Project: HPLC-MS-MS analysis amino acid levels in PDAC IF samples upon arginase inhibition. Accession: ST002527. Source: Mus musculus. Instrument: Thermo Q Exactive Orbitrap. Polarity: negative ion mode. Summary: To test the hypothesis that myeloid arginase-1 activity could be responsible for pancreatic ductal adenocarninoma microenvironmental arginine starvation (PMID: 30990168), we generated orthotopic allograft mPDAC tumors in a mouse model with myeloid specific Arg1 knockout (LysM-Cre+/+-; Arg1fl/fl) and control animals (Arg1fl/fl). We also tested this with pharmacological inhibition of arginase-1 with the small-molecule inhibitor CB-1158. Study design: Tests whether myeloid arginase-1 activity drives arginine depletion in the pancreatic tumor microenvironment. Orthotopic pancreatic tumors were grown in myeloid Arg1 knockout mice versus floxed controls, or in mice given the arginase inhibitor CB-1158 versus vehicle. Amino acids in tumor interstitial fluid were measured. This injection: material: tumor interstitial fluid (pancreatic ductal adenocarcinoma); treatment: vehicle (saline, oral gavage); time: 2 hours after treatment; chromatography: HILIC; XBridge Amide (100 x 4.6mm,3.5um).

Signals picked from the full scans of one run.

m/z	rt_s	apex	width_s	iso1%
305.1648	582	1.4e5	11	-
463.0125	582	1.3e5	52	-
305.0823	582	8.0e4	28	-
140.8401	583	5.9e5	34	-
141.0403	583	2.5e5	24	-
446.9825	583	1.6e5	47	-
226.0278	583	1.1e5	26	-
390.2946	583	8.8e4	41	-
305.0874	583	7.1e4	17	-
144.0245	585	2.1e5	57	-
140.9879	585	2.0e5	50	-
222.9298	585	1.6e5	40	-
156.9124	585	1.4e5	38	-
304.8271	585	1.3e5	27	-
223.0570	585	1.2e5	37	-
141.9583	585	7.5e4	8	-
95.0251	585	5.3e4	11	-
304.9945	586	1.3e5	25	-
223.1450	586	1.1e5	13	-
386.7453	586	7.9e4	44	-
387.2358	586	7.0e4	19	-
119.0252	586	7.0e4	10	-
115.0595	586	6.6e4	93	-
304.8809	587	1.3e5	38	-
305.2226	587	9.6e4	10	-
386.8222	587	7.1e4	20	-
387.0057	589	2.0e5	23	-
129.0059	589	1.1e5	20	-
61.0202	590	4.0e4	20	-
304.9996	593	1.6e5	19	-
305.1699	593	1.3e5	27	-
389.2913	594	2.8e5	43	-
141.8000	594	2.0e5	44	-
180.0415	594	1.2e5	13	-
259.0224	594	7.6e4	11	-
387.3053	594	6.3e4	16	-
381.0097	596	2.1e5	20	-
141.8010	596	1.9e5	31	-
140.2414	596	1.7e5	42	-
223.1117	596	1.7e5	27	-
143.0348	596	1.6e5	134	-
326.1111	596	7.5e4	13	-
223.1417	597	1.5e5	23	-
390.0341	597	1.4e5	41	-
247.0308	597	9.0e4	13	-
239.0163	597	7.0e4	11	-
141.0347	599	6.0e5	10	-
160.0612	599	1.1e5	30	-
82.0034	600	3.0e5	10	-
196.0590	600	8.6e4	34	-
95.0251	600	4.9e4	9	-
140.8431	602	2.5e5	10	-
326.0002	602	1.7e5	24	-
75.0088	603	2.0e5	7	-
222.8999	603	1.2e5	13	-
304.8304	603	8.0e4	14	-
263.0124	604	8.1e5	29	10
140.9990	604	7.7e5	6	-
141.0375	604	7.5e5	10	-
181.0094	604	3.7e5	21	-
140.2391	604	1.8e5	27	-
128.0718	604	6.6e4	22	-
427.0192	606	5.5e5	27	15
410.9880	606	2.4e5	23	-
492.9907	606	2.2e5	26	-
140.6681	606	8.3e4	9	-
282.9579	607	1.4e5	24	-
140.6732	607	1.4e5	10	-
223.1084	607	9.8e4	10	-
141.0675	607	8.0e4	13	-
305.1640	607	7.8e4	20	-
490.0060	607	5.7e4	17	-
141.0275	609	5.8e5	31	27
89.0562	609	4.5e4	26	-
141.0289	610	4.9e5	17	32
360.9900	610	1.7e5	30	-
122.0228	610	7.7e4	43	-
342.9794	610	5.2e4	9	-
403.3067	610	3.3e4	12	-
96.9695	612	4.9e5	17	-
304.0181	612	2.5e5	24	-
408.0035	612	1.3e5	20	-
102.0559	612	8.8e4	186	-
105.0457	612	8.3e4	13	-
419.3290	612	7.2e4	19	-
143.0718	612	6.4e4	9	-
328.9847	612	4.6e4	10	-
140.9732	613	6.1e5	7	-
260.9756	613	1.6e5	34	-
201.0201	613	6.6e4	14	-
185.0431	613	6.0e4	9	-
222.0983	613	5.4e4	118	-
259.0223	613	5.2e4	21	-
178.9729	614	3.5e5	44	-
278.9865	614	1.2e5	20	-
89.0282	614	1.2e5	11	-
125.0434	614	1.1e5	19	-
140.8430	614	1.1e5	6	-
89.0554	614	6.9e4	69	-
140.6682	614	5.4e4	9	-
